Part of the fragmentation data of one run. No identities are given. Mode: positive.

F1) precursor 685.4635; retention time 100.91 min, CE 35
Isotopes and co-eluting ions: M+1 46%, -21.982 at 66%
{668.4775, 716} / {667.4543, 3682} / {649.2554, 519} / {615.6141, 949} / {600.6249, 1405}
{599.5766, 10000} / {597.4494, 760} / {513.3929, 880} / {432.2913, 617} / {391.2904, 1792}
{389.3129, 3621} / {335.3661, 654} / {333.2545, 2878} / {317.3700, 1522}

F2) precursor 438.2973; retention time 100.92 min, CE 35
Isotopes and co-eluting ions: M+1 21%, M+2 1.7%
{421.2730, 534} / {420.3250, 10000} / {395.0986, 243}

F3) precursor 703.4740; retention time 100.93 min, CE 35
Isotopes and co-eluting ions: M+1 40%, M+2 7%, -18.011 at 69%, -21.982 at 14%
{686.4023, 6841} / {685.4313, 8164} / {684.5267, 2771} / {603.5026, 2261} / {589.4703, 1880}
{585.6473, 1663} / {577.4709, 10000} / {575.5756, 1899} / {573.5262, 4087} / {563.4421, 1602}
{407.3839, 5317} / {353.4263, 3660} / {351.3961, 7871} / {335.2845, 1503}

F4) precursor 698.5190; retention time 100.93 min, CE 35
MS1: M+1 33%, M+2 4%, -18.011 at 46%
{681.6349, 10000} / {680.6324, 4602} / {663.8123, 2454} / {649.5387, 2095} / {646.6762, 1622}
{645.5886, 2734} / {628.4724, 1223} / {613.5384, 2847} / {575.5282, 1224} / {545.5546, 3015}
{485.4883, 1232} / {405.3038, 1558} / {353.3257, 1710} / {349.4004, 2588}

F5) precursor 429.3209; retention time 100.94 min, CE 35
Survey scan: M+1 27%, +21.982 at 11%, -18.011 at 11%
{411.2263, 10000} / {379.1586, 284} / {370.2368, 278} / {369.1269, 345} / {317.2709, 311}
{313.2614, 273} / {295.3469, 239} / {283.3521, 592} / {265.2094, 743} / {247.3031, 487}

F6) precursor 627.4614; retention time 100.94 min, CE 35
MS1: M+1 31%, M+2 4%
{609.5532, 10000} / {608.4907, 236} / {591.3699, 1080} / {583.5864, 281} / {569.4526, 362}
{555.5529, 1201} / {553.5156, 458} / {535.3644, 511} / {517.6608, 837} / {479.4385, 226}
{375.1934, 238} / {373.8796, 244} / {277.2727, 238} / {241.0089, 226}

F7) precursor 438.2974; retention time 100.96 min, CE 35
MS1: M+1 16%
{421.3068, 506} / {420.3595, 10000} / {395.2343, 247} / {284.3396, 3186} / {266.3192, 434}

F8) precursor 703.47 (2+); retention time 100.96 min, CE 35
{1106.4979, 4941} / {686.2975, 6533} / {685.4838, 7295} / {667.4379, 3108} / {603.6546, 3474}
{589.6209, 3806} / {577.5496, 9419} / {409.3600, 6035} / {407.3231, 10000} / {391.2652, 4050}
{367.3475, 4458} / {353.2996, 4731} / {351.3381, 7500} / {283.3272, 5137}

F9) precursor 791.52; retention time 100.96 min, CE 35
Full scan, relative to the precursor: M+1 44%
{775.7170, 1492} / {774.4987, 2177} / {773.5939, 10000} / {772.6894, 8359} / {755.5580, 6113}
{754.7370, 8809} / {730.8027, 1710} / {672.5718, 1498} / {671.7477, 1482} / {655.6117, 1587}
{633.3719, 3816} / {632.1508, 2598} / {531.6826, 1550} / {283.3533, 2683}

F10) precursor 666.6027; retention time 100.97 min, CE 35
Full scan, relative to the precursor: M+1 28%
{649.8223, 3789} / {648.7187, 10000} / {648.1166, 3286} / {635.1911, 4561} / {621.1431, 2939}
{612.5469, 6235} / {604.7695, 1727} / {603.5483, 1752} / {590.4514, 1783} / {525.2916, 2020}
{496.0511, 2458} / {442.4653, 2429} / {432.7096, 2666} / {331.2202, 1991}

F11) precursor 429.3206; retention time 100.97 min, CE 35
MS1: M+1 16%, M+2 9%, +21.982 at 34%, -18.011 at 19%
{411.4108, 10000} / {410.7041, 464} / {383.1446, 275} / {373.2632, 312} / {326.9824, 203}
{301.2732, 344} / {128.9656, 207}

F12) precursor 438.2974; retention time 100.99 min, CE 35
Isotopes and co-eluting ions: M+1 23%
{421.3299, 461} / {420.3205, 10000} / {395.3185, 270}

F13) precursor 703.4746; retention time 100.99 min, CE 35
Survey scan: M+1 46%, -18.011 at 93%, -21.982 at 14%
{686.3212, 7271} / {685.4756, 7432} / {684.6664, 3967} / {603.4013, 3899} / {577.5080, 10000}
{575.5292, 2050} / {572.9583, 2025} / {563.4196, 1993} / {409.3954, 3506} / {407.3766, 5049}
{391.3528, 2629} / {353.3987, 1852} / {351.3206, 6895} / {283.3112, 2307}

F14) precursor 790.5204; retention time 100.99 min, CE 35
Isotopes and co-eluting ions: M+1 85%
{774.3196, 2559} / {773.3954, 10000} / {772.3160, 1342} / {755.4362, 4919} / {754.4664, 1487}
{737.2497, 831} / {686.1100, 815} / {673.4177, 1512} / {655.6153, 1765} / {654.8170, 1368}
{633.3747, 1851} / {632.4194, 2278} / {615.6364, 1262} / {283.3082, 1063}

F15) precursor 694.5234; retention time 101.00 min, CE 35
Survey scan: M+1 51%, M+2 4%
{677.3201, 3066} / {664.5793, 749} / {650.6626, 858} / {646.3127, 2216} / {642.7250, 714}
{636.7938, 802} / {635.6743, 1334} / {628.6290, 7651} / {627.4983, 3398} / {610.6116, 10000}
{609.4850, 3328} / {554.6595, 768} / {527.3327, 733} / {502.2526, 1017}

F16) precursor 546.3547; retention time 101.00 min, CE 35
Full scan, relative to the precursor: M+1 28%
{529.4945, 304} / {528.4571, 10000} / {527.4445, 1022} / {510.9047, 273} / {497.4565, 305}
{479.2523, 262} / {184.0779, 1130}

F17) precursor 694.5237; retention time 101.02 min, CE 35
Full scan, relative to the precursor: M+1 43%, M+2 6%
{678.6213, 3611} / {661.4144, 4438} / {646.5389, 5723} / {643.7471, 2467} / {629.5221, 10000}
{628.4211, 3774} / {625.7220, 4946} / {611.6227, 7832} / {610.7142, 5093} / {557.0078, 2598}
{533.5942, 3823} / {524.2065, 2651} / {519.5901, 2573} / {351.2426, 2812}

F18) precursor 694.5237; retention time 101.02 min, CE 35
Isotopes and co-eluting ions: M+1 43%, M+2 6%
{677.8045, 1133} / {664.5602, 977} / {660.3159, 835} / {635.5672, 1405} / {629.1965, 748}
{628.4301, 10000} / {627.3553, 1368} / {610.6824, 6943} / {609.6122, 1089} / {567.5175, 1131}
{547.4838, 1135} / {532.3380, 923} / {502.2841, 815} / {439.5145, 986}

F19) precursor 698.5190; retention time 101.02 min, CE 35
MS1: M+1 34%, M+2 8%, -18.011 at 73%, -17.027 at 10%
{683.3509, 10000} / {682.2992, 5581} / {681.6066, 6440} / {665.2520, 5576} / {629.5615, 5620}
{615.3779, 3262} / {589.6152, 7954} / {575.5583, 6011} / {571.4361, 3198} / {559.6093, 3472}
{391.3754, 3276} / {389.3071, 3208} / {349.3653, 5923} / {333.2675, 2576}

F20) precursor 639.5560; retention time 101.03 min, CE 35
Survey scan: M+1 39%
{622.4967, 716} / {621.4709, 10000} / {611.4428, 2595} / {603.3484, 416} / {590.2829, 768}
{583.2808, 6948} / {581.9886, 1776} / {536.1465, 463} / {527.0172, 893} / {407.0236, 1870}
{389.3184, 3127} / {371.3256, 1594} / {369.1962, 485} / {249.3069, 581}

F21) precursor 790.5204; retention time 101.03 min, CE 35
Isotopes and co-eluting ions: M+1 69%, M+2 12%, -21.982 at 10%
{774.5781, 1108} / {773.3983, 10000} / {772.4925, 1659} / {755.3441, 4551} / {737.5682, 1037}
{730.8723, 893} / {655.3694, 881} / {654.5981, 1017} / {633.3869, 1615} / {632.3452, 966}
{615.6401, 3350} / {588.8621, 991} / {358.3148, 770} / {308.9871, 950}

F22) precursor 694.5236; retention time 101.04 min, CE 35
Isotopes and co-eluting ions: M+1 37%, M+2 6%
{661.5588, 1610} / {660.6870, 1974} / {646.8633, 1978} / {643.5247, 2671} / {629.6292, 3616}
{628.5688, 6367} / {625.4160, 2598} / {611.5247, 6431} / {610.5215, 10000} / {551.4172, 1595}
{533.4304, 1556} / {523.8981, 1390} / {367.3339, 1396} / {295.2775, 1481}

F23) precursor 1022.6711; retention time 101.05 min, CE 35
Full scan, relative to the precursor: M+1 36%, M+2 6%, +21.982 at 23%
{1004.7026, 3044} / {1004.0935, 561} / {986.7504, 384} / {909.5780, 1335} / {891.5499, 1659}
{863.4224, 1675} / {794.5345, 630} / {778.4187, 1215} / {685.3936, 10000} / {681.3208, 534}
{667.4524, 953} / {582.2856, 1301} / {554.2896, 427} / {469.1781, 608}

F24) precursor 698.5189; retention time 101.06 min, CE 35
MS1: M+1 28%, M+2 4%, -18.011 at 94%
{683.4998, 10000} / {682.4036, 3254} / {681.5897, 4153} / {665.4880, 3081} / {664.8478, 3496}
{647.5584, 5552} / {629.1367, 3149} / {589.5530, 6802} / {575.6052, 2371} / {559.6078, 3315}
{405.4563, 3035} / {349.3137, 2900} / {335.2955, 3735} / {333.3574, 4011}

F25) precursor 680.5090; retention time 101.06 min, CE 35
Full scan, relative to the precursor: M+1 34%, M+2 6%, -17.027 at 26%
{664.9582, 1743} / {664.3281, 10000} / {663.3760, 6201} / {651.0370, 869} / {645.2883, 1162}
{621.4294, 1506} / {551.3817, 986} / {546.1450, 1033} / {513.2585, 921} / {492.2104, 1124}
{387.2743, 864} / {353.3291, 1472} / {331.2221, 887} / {283.1896, 2781}

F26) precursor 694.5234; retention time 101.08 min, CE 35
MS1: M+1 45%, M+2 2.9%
{678.6716, 2820} / {661.1235, 3420} / {643.4124, 6343} / {629.4278, 9639} / {628.4937, 10000}
{611.4644, 9268} / {610.3821, 9370} / {570.6540, 2111} / {533.5046, 3108} / {530.9700, 2766}
{527.5294, 2396} / {493.0585, 2360} / {295.2245, 2561} / {277.1998, 2788}

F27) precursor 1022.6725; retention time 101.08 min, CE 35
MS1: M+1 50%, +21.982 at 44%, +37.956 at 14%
{1004.7085, 4880} / {994.5667, 713} / {909.4225, 2003} / {891.5309, 1827} / {863.4187, 1827}
{794.5544, 826} / {778.4680, 802} / {685.4419, 10000} / {681.3693, 796} / {667.4706, 1144}
{582.2086, 1201} / {564.2622, 1104} / {554.3622, 1356} / {441.3311, 884}

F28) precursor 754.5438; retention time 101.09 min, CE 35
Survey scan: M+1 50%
{739.1499, 3850} / {736.4495, 4695} / {727.5801, 10000} / {724.5314, 7197} / {718.4494, 4978}
{711.8231, 5215} / {694.4854, 6528} / {692.5624, 3359} / {637.6285, 4036} / {636.8693, 3777}
{621.2685, 3210} / {529.5663, 3955} / {405.4946, 4001} / {326.2594, 3955}

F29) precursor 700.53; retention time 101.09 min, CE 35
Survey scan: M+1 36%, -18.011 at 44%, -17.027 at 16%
{683.6706, 10000} / {682.5714, 8462} / {681.3911, 3293} / {673.7772, 2957} / {629.4626, 4932}
{623.5663, 2090} / {601.3630, 3220} / {589.4606, 8076} / {573.5283, 4175} / {528.6052, 2651}
{405.4450, 3762} / {391.2720, 2749} / {389.3553, 3667} / {335.3036, 5293}

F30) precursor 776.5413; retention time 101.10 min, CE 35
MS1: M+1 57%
{759.2938, 1740} / {758.2675, 10000} / {740.3149, 771} / {730.6743, 605} / {729.6552, 532}
{703.9412, 551} / {692.8238, 629} / {677.4539, 647} / {640.6814, 575} / {635.2703, 847}
{614.7943, 830} / {613.6465, 529} / {521.4383, 704} / {467.3854, 886}

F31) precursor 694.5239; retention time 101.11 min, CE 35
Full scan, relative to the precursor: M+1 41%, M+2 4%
{676.5662, 934} / {663.4239, 991} / {645.3336, 1106} / {627.4537, 9517} / {609.5989, 10000}
{591.5626, 1405} / {569.5659, 1130} / {555.5422, 476} / {545.3069, 408} / {543.4197, 390}
{541.5647, 821} / {527.4971, 552} / {523.3129, 492} / {517.6148, 555}

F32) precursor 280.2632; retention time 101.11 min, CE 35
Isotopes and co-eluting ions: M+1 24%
{263.1770, 10000} / {249.1269, 385} / {245.2811, 5454} / {184.1416, 286} / {179.2048, 377}
{170.1603, 260} / {165.0760, 352}

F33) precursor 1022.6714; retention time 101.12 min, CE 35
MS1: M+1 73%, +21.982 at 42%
{1004.5813, 5928} / {909.4824, 1333} / {891.4686, 3103} / {863.5153, 1444} / {794.4709, 717}
{778.4324, 738} / {685.4886, 10000} / {667.4100, 1238} / {663.3766, 718} / {582.2220, 1375}
{564.2159, 975} / {554.3813, 1112} / {441.3255, 756} / {423.1497, 564}

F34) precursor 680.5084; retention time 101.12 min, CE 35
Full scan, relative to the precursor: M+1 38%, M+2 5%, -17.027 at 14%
{664.4309, 8433} / {663.3101, 10000} / {645.4845, 3347} / {605.5911, 1417} / {593.7269, 1576}
{581.6865, 928} / {544.8452, 1151} / {535.4623, 994} / {519.2712, 1018} / {387.3350, 984}
{353.2615, 1018} / {347.3391, 953} / {330.9573, 1329} / {283.3240, 3918}

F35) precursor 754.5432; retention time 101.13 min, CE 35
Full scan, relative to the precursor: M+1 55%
{737.5601, 6562} / {736.5730, 10000} / {718.9968, 5815} / {692.4779, 3931} / {687.6569, 4893}
{656.8123, 8628} / {636.9005, 9238} / {607.5538, 3738} / {579.5007, 3955} / {578.6066, 3752}
{543.4056, 4507} / {501.2734, 3845} / {423.8776, 4614} / {286.0830, 6396}

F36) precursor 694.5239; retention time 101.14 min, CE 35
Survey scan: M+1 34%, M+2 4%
{676.4009, 1210} / {663.2783, 1851} / {658.7104, 338} / {645.4407, 1005} / {627.5386, 8149}
{626.8829, 1305} / {609.5010, 10000} / {591.5510, 986} / {569.5452, 1185} / {555.5971, 560}
{541.4857, 919} / {527.4523, 984} / {523.5112, 410} / {517.4561, 603}

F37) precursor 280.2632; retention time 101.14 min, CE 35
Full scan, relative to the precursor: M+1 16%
{263.1778, 10000} / {248.9337, 299} / {245.1911, 4338} / {198.1605, 238} / {179.0415, 202}
{165.1569, 258} / {162.9923, 215}

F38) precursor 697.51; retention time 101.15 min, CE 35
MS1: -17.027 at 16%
{679.5233, 6060} / {661.3685, 4939} / {644.6279, 5244} / {643.6061, 10000} / {629.4969, 6343}
{626.5494, 5874} / {625.4819, 5176} / {611.5342, 3701} / {551.4343, 4375} / {516.5673, 3562}
{367.2978, 3384} / {351.2328, 6021} / {295.3420, 7007} / {275.1874, 4402}

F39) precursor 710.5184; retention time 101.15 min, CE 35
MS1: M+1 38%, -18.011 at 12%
{694.3491, 3733} / {663.4385, 3162} / {645.4568, 10000} / {644.5833, 3450} / {627.5197, 7773}
{626.5037, 1392} / {609.5961, 1870} / {563.4444, 2029} / {545.4961, 6924} / {544.4628, 2688}
{527.4850, 1351} / {505.3033, 2500} / {351.2802, 2004} / {277.2424, 1738}

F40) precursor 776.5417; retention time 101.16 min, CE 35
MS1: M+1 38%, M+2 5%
{759.6620, 1985} / {758.6682, 1975} / {758.0449, 10000} / {755.0247, 2365} / {749.9891, 2032}
{719.5618, 1458} / {716.9650, 1461} / {677.4882, 1808} / {655.1418, 2360} / {635.4220, 4622}
{614.7119, 2255} / {609.4420, 1886} / {485.5075, 3298} / {467.3077, 2717}

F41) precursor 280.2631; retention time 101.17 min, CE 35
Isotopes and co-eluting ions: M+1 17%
{263.1596, 10000} / {249.1188, 262} / {245.1966, 4851} / {184.1683, 300} / {179.1055, 279}
{170.1647, 237} / {165.0941, 237} / {163.1062, 207}

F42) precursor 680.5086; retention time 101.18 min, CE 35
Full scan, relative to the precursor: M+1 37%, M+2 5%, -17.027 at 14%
{663.0947, 4768} / {662.3802, 9102} / {661.4422, 4062} / {645.4500, 4331} / {644.5361, 10000}
{635.8928, 5078} / {631.3778, 3398} / {627.6214, 3157} / {602.6031, 3359} / {593.6453, 3806}
{577.4749, 2905} / {409.4080, 5430} / {334.3689, 3066} / {314.8075, 4360}

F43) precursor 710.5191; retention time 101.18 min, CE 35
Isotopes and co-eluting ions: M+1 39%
{692.6275, 2537} / {691.7208, 1976} / {661.5582, 1970} / {643.5703, 10000} / {642.7134, 1315}
{628.5292, 1711} / {625.5445, 4460} / {561.5448, 2192} / {543.3839, 8335} / {367.2985, 1927}
{351.3235, 1381} / {293.1995, 1406} / {277.3436, 1323} / {275.2047, 1915}

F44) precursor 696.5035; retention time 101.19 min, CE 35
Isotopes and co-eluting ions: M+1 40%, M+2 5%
{681.2336, 4414} / {680.2283, 4248} / {663.6516, 3794} / {645.4929, 10000} / {644.5353, 7085}
{631.5126, 3020} / {630.4802, 5200} / {627.5878, 4592} / {534.3824, 3296} / {351.4229, 6226}
{349.3109, 3228} / {278.2338, 4614} / {277.2353, 3311} / {275.3054, 3203}

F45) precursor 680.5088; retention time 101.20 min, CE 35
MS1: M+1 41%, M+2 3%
{662.4672, 10000} / {645.2902, 4731} / {644.1265, 3655} / {634.4382, 1526} / {628.6730, 3445}
{616.4438, 1520} / {612.8065, 1371} / {595.1700, 3008} / {588.0517, 3552} / {571.6503, 1802}
{560.1311, 1907} / {537.5665, 1567} / {535.4628, 1532} / {409.2951, 2957}

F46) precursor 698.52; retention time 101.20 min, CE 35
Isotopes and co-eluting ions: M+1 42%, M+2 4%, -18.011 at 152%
{681.3259, 4619} / {680.6840, 5522} / {663.4694, 7041} / {645.6971, 10000} / {644.7703, 8130}
{535.5913, 6899} / {532.8488, 4866} / {517.4814, 3892} / {516.3054, 5879} / {487.5314, 3962}
{353.2827, 3796} / {351.3172, 5000} / {331.3562, 3948} / {276.3434, 4019}

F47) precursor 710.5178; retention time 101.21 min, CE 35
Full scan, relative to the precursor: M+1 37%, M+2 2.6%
{692.4724, 3486} / {661.1588, 2781} / {643.4597, 9062} / {628.4783, 1755} / {625.4743, 9819}
{610.5153, 3044} / {561.4218, 1550} / {543.4348, 10000} / {529.5994, 1619} / {521.3747, 1742}
{369.3083, 2020} / {367.3381, 1978} / {351.3458, 2622} / {275.1588, 3491}

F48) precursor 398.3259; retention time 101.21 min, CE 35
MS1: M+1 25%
{380.3553, 10000} / {338.3658, 2461} / {322.2961, 7354} / {321.2453, 5459} / {304.2104, 665}
{280.2978, 3345} / {263.2362, 7798} / {254.1625, 578} / {245.2528, 4316} / {189.0364, 403}
{175.1061, 680} / {165.1115, 464} / {162.9464, 454} / {160.9696, 572}

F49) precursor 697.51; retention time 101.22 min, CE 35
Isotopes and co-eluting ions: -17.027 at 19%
{662.4865, 3806} / {661.6905, 4309} / {630.5528, 10000} / {629.6139, 8765} / {625.2861, 5703}
{552.5828, 4199} / {551.7422, 4050} / {534.3566, 3923} / {530.3941, 4604} / {524.4507, 4019}
{368.7086, 3989} / {349.2634, 5010} / {331.3931, 4429} / {275.2336, 8096}

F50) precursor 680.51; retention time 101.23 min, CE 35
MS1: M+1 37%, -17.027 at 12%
{663.5609, 5884} / {662.4674, 2771} / {644.7169, 10000} / {635.2125, 3943} / {634.2313, 7744}
{622.5999, 7739} / {595.2606, 3032} / {575.8314, 1965} / {569.0944, 3569} / {560.8132, 9038}
{401.2800, 2247} / {393.4803, 3289} / {337.8365, 3896}

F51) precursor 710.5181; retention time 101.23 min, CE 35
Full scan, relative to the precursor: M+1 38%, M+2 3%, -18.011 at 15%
{692.4913, 3552} / {661.4935, 2717} / {643.5497, 5493} / {642.8675, 2786} / {625.6033, 4380}
{610.5240, 1676} / {561.5946, 1603} / {543.4698, 10000} / {529.4056, 1324} / {505.5676, 1417}
{349.3326, 1241} / {293.2742, 1460} / {277.2985, 2012} / {275.1837, 1293}

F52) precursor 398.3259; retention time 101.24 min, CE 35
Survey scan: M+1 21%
{380.3093, 10000} / {356.4250, 4971} / {338.3861, 1912} / {322.3605, 6709} / {321.3085, 2888}
{304.3332, 418} / {280.2719, 3096} / {265.2898, 400} / {263.1722, 5747} / {254.2473, 664}
{245.1664, 3906} / {163.0519, 409} / {147.0766, 442} / {142.1771, 381}

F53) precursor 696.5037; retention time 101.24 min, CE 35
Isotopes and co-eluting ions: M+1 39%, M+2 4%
{681.5869, 4368} / {680.7275, 10000} / {679.7051, 4995} / {663.4619, 3452} / {662.3102, 2566}
{645.7105, 4321} / {631.3500, 3203} / {630.4703, 6309} / {627.4960, 2888} / {626.4968, 2871}
{613.6102, 4780} / {573.2216, 2786} / {532.5754, 2690} / {351.2950, 3345}

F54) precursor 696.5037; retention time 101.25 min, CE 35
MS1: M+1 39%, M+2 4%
{680.3240, 7358} / {679.5255, 4631} / {662.6151, 3467} / {661.4194, 8721} / {644.5641, 3706}
{643.6508, 4929} / {630.4493, 3748} / {629.4067, 6255} / {611.4891, 4241} / {533.5995, 6333}
{367.3346, 3862} / {351.3705, 10000} / {277.1129, 4211} / {275.0655, 4385}

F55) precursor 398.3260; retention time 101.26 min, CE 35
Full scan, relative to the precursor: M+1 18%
{380.3782, 10000} / {356.4262, 5913} / {339.3625, 608} / {338.4025, 1063} / {322.3814, 6768}
{321.3362, 4788} / {280.2993, 2786} / {245.2754, 3586} / {175.1494, 389} / {165.0128, 472}
{161.0905, 434} / {151.0459, 294} / {147.0536, 438} / {132.8946, 539}

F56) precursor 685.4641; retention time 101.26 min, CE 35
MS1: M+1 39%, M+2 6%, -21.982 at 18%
{667.5581, 1547} / {618.3379, 568} / {615.6506, 1150} / {600.4100, 4844} / {599.5295, 10000}
{597.5648, 2834} / {585.5266, 922} / {473.3396, 513} / {455.0292, 640} / {390.4469, 916}
{389.3552, 7656} / {334.7271, 739} / {333.2668, 3633} / {319.3441, 507}

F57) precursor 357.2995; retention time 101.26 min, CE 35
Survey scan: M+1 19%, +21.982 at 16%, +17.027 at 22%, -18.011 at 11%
{339.2952, 10000} / {321.2751, 322} / {281.1751, 629} / {263.2831, 571} / {245.2657, 623}

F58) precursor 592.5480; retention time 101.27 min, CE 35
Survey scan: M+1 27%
{592.5526, 539} / {575.7039, 1908} / {574.6243, 10000} / {543.2503, 1050} / {330.3588, 956}
{313.2172, 417}

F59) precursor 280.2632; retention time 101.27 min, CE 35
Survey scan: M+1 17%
{264.2682, 10000} / {246.2840, 4788} / {170.0355, 308} / {169.1822, 325} / {135.0702, 278}

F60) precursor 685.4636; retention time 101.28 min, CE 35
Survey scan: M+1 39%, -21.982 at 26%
{667.5753, 1467} / {666.7876, 1281} / {615.5731, 756} / {600.5936, 720} / {599.4428, 10000}
{547.4023, 649} / {391.4202, 786} / {389.4329, 4983} / {388.8316, 572} / {375.2886, 503}
{373.3312, 471} / {335.3928, 1473} / {333.3260, 4863} / {317.2945, 505}

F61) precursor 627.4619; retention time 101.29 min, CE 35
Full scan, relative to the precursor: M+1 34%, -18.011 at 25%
{609.5104, 10000} / {591.4611, 694} / {555.6953, 746} / {553.4739, 1214} / {543.4250, 326}
{541.5463, 454} / {535.5204, 885} / {523.5613, 306} / {517.5218, 587} / {515.6768, 382}
{511.4917, 425} / {499.7935, 373} / {461.3259, 247} / {277.2919, 212}

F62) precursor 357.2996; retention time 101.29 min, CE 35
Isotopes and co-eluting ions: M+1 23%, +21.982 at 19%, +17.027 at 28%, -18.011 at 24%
{339.2733, 10000} / {325.6785, 291} / {321.2413, 234} / {281.2992, 765} / {263.1953, 891}
{245.1447, 558} / {220.9338, 235} / {178.9965, 214}

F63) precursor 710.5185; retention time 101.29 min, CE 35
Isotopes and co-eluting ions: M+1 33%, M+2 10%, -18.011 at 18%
{694.6272, 4438} / {693.6169, 4429} / {663.5594, 3293} / {662.8569, 1954} / {645.5445, 10000}
{644.7160, 3604} / {627.6144, 8057} / {609.5517, 1550} / {563.4863, 3523} / {545.4815, 5605}
{544.4944, 2009} / {505.4059, 2040} / {351.3398, 2130} / {335.1501, 1978}

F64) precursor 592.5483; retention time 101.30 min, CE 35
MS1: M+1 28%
{575.5912, 2125} / {574.6622, 10000} / {543.3781, 1456} / {313.3373, 285}

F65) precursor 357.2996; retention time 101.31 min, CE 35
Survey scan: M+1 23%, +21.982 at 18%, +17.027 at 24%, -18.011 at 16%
{339.2915, 10000} / {299.2191, 241} / {281.3310, 797} / {269.1349, 301} / {263.1960, 724}
{245.2891, 878} / {225.0980, 285} / {179.1524, 358} / {175.1130, 266}

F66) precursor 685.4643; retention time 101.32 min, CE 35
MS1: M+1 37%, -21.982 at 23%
{667.7466, 1760} / {666.4339, 1252} / {617.3268, 814} / {600.6850, 2334} / {599.3700, 10000}
{585.5797, 1984} / {571.5341, 3147} / {547.7692, 873} / {447.1982, 1284} / {391.3804, 2266}
{389.3718, 5518} / {375.4324, 1495} / {335.2348, 831} / {333.1851, 4277}

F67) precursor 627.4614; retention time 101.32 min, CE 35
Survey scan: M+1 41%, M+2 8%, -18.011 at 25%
{609.5746, 10000} / {591.6161, 732} / {569.3171, 473} / {555.4470, 1514} / {553.5453, 1318}
{543.5581, 510} / {541.6188, 287} / {539.4389, 335} / {537.4123, 411} / {535.5471, 1011}
{525.4411, 306} / {517.5512, 991} / {511.3210, 305} / {451.4130, 335}

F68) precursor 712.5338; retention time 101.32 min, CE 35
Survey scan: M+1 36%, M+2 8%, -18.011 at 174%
{693.4980, 2416} / {645.5770, 10000} / {635.4080, 2159} / {627.4014, 5718} / {600.2596, 2017}
{564.3206, 1794} / {545.3745, 5518} / {527.3442, 5225} / {507.4880, 1927} / {505.2850, 4268}
{490.4265, 1630} / {445.2532, 1875} / {327.2695, 3086} / {253.3178, 3738}

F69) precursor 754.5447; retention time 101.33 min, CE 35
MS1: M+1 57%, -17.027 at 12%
{736.8768, 4551} / {718.5349, 1917} / {705.3299, 4973} / {687.2678, 10000} / {669.9345, 2520}
{655.1089, 1823} / {624.3375, 1855} / {617.1323, 3154} / {607.9041, 4109} / {605.3855, 1954}
{468.5009, 2281} / {351.1846, 4707} / {283.1864, 1593} / {257.2584, 1628}

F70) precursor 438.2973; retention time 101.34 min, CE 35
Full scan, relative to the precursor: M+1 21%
{421.2794, 277} / {420.3321, 10000}

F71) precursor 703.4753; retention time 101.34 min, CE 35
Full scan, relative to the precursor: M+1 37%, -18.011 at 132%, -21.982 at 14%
{685.4716, 10000} / {684.4536, 3225} / {603.6071, 4270} / {589.5328, 2974} / {577.4874, 3271}
{576.4599, 2499} / {575.3629, 1975} / {563.5759, 1904} / {407.3229, 3118} / {391.4518, 3208}
{367.2671, 3035} / {353.4161, 1779} / {351.3371, 7100} / {335.3094, 4373}

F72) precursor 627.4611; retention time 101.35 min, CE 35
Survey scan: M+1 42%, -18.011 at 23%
{609.5440, 10000} / {591.3190, 676} / {555.4856, 1656} / {553.5184, 602} / {543.6722, 469}
{541.4946, 604} / {535.4527, 1202} / {513.4441, 488} / {511.5697, 758} / {499.5452, 418}
{475.1339, 670} / {423.4230, 355} / {373.4620, 341} / {277.1602, 376}

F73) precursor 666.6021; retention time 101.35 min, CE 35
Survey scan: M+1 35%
{648.6996, 10000} / {642.5143, 1387} / {635.3962, 1945} / {627.5556, 1570} / {622.6348, 1472}
{617.4971, 3130} / {610.5584, 2507} / {608.3455, 1869} / {604.4707, 1405} / {525.5397, 2211}
{478.5743, 1420} / {451.8268, 1365} / {328.2828, 3452} / {264.0674, 1663}

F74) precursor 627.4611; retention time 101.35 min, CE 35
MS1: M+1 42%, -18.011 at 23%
{611.4697, 10000} / {598.2720, 315} / {593.4193, 757} / {557.7117, 293} / {555.6267, 724}
{537.1868, 358} / {515.6254, 1147} / {513.5015, 581} / {501.4699, 262} / {497.4522, 464}
{463.8199, 303} / {451.8233, 315} / {425.3710, 266} / {421.4157, 234}

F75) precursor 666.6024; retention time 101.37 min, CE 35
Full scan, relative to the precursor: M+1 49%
{649.3106, 2627} / {648.4622, 10000} / {635.5323, 1791} / {630.5496, 4773} / {623.9435, 1346}
{620.6461, 2781} / {617.4417, 1198} / {608.7337, 2961} / {540.1188, 1202} / {526.1602, 1913}
{494.3909, 1447} / {486.4983, 1448} / {461.8688, 1704} / {327.3531, 1412}

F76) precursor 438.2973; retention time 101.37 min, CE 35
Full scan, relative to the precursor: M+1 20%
{421.2658, 385} / {420.3051, 10000} / {395.1623, 237} / {284.3020, 2974} / {266.3267, 331}

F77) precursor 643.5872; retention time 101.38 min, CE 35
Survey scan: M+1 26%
{625.4892, 10000} / {607.5817, 1792} / {569.6835, 537} / {553.4936, 1851} / {551.4963, 645}
{543.5741, 668} / {529.1353, 938} / {477.3724, 630} / {468.3622, 649} / {463.4860, 669}
{424.3097, 1106} / {397.1933, 613} / {354.9948, 1116} / {219.2316, 502}

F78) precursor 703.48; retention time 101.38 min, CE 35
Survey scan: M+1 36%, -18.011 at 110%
{686.3007, 4592} / {685.5274, 10000} / {684.4119, 3044} / {603.5075, 4807} / {589.4315, 3242}
{577.5865, 2061} / {573.1183, 3403} / {423.4038, 2524} / {409.4368, 2452} / {407.4270, 3806}
{391.3973, 4746} / {367.4164, 4131} / {351.3256, 4270} / {283.2763, 2803}

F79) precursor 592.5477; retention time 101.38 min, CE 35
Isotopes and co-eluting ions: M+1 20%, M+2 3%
{592.5521, 634} / {575.6341, 2313} / {574.6485, 10000} / {543.3914, 1982}

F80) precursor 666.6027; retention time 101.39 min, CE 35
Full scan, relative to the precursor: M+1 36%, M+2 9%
{651.5289, 1104} / {649.4301, 2644} / {648.5726, 10000} / {636.7841, 1136} / {631.5894, 2179}
{630.6606, 2632} / {608.8392, 2402} / {520.4919, 1003} / {517.2919, 1129} / {498.5338, 1825}
{384.4307, 1196} / {383.4290, 1741} / {336.1670, 1608} / {328.3963, 2515}

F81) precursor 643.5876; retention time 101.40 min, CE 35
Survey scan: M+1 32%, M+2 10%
{626.5002, 410} / {625.5301, 10000} / {607.5700, 659} / {589.5374, 371} / {583.0561, 319}
{551.6273, 357} / {545.4362, 349} / {533.3243, 390} / {529.4500, 464} / {527.5861, 495}
{471.4794, 376} / {463.4809, 593} / {397.3718, 432} / {283.3016, 674}

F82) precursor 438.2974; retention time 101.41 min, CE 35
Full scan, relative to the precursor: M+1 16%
{421.2330, 391} / {420.3108, 10000} / {395.0699, 458} / {266.3250, 532}

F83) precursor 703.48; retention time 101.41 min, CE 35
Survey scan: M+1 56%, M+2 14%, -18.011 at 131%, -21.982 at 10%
{686.5044, 6294} / {685.6322, 10000} / {684.6055, 4824} / {603.5002, 4788} / {591.5844, 3374}
{589.5901, 3489} / {577.4382, 3528} / {563.3760, 2944} / {407.4050, 3445} / {391.3185, 5908}
{367.2380, 4180} / {351.4174, 4297} / {335.3911, 7114} / {283.2676, 3684}

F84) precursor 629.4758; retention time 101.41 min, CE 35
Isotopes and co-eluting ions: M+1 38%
{612.3784, 520} / {611.5476, 10000} / {610.7706, 2189} / {593.5066, 1197} / {555.5597, 283}
{543.6234, 251} / {529.5596, 409} / {519.6157, 638} / {517.3043, 497} / {515.3961, 988}
{497.5380, 414} / {369.4578, 358} / {317.1647, 347} / {279.2776, 302}

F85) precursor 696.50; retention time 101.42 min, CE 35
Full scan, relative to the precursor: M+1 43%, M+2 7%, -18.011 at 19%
{679.4307, 3145} / {678.4381, 3391} / {677.4631, 1603} / {664.3117, 3276} / {661.4041, 4871}
{643.5770, 5977} / {629.6057, 10000} / {628.5800, 3030} / {625.4267, 3354} / {611.5969, 4382}
{610.5897, 3188} / {515.4102, 1713} / {369.3045, 1819} / {351.3461, 2454}

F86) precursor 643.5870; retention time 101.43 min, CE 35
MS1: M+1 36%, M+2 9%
{625.4812, 10000} / {607.4922, 946} / {571.6450, 848} / {570.4290, 574} / {551.5842, 545}
{543.4366, 895} / {533.7963, 717} / {529.2963, 762} / {527.6794, 778} / {463.2908, 603}
{379.3315, 532} / {339.2538, 1382} / {321.3215, 593} / {245.3017, 1088}

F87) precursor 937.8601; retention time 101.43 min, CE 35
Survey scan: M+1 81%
{921.8139, 576} / {920.2235, 1133} / {919.3918, 3101} / {749.5419, 1357} / {729.6774, 943}
{685.5447, 1960} / {669.4128, 791} / {655.3105, 1042} / {449.2628, 1497} / {435.3735, 1364}
{433.4280, 592} / {431.1995, 6602} / {417.1651, 10000} / {333.3649, 1099}

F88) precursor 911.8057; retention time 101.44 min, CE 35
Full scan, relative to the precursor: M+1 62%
{893.4900, 592} / {692.4695, 235} / {691.7142, 7646} / {679.7554, 10000} / {667.8340, 231}
{642.7648, 332} / {625.5200, 1353} / {499.1664, 242} / {439.4550, 615} / {373.3040, 1026}
{371.2111, 410}

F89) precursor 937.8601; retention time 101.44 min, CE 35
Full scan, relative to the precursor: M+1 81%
{920.3798, 2234} / {687.1165, 2200} / {686.3572, 2469} / {670.6052, 1009} / {669.4337, 2151}
{495.2554, 1044} / {489.7432, 1017} / {459.3381, 961} / {450.2252, 935} / {434.8470, 2343}
{433.1793, 1036} / {431.2320, 6006} / {418.2092, 3313} / {417.1338, 10000}

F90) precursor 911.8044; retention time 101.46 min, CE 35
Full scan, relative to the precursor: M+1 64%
{894.0373, 237} / {691.6234, 6680} / {679.7149, 10000} / {653.7080, 428} / {643.0402, 528}
{625.5258, 1509} / {562.5208, 236} / {439.4600, 260} / {373.2719, 1238} / {371.3373, 456}

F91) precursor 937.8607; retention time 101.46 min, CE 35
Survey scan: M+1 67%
{919.4974, 1472} / {864.3502, 541} / {685.8820, 1724} / {683.4014, 320} / {627.8544, 246}
{613.9569, 282} / {558.6115, 280} / {502.6841, 237} / {448.9186, 817} / {435.2426, 377}
{431.0629, 2712} / {423.2225, 225} / {417.0591, 10000} / {372.9447, 305}

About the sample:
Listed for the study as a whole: food metagenome, blank sample
Acquired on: LTQ-FT (Thermo Fisher Scientific)
Run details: food: Pork hum; organism: food metagenome
Project: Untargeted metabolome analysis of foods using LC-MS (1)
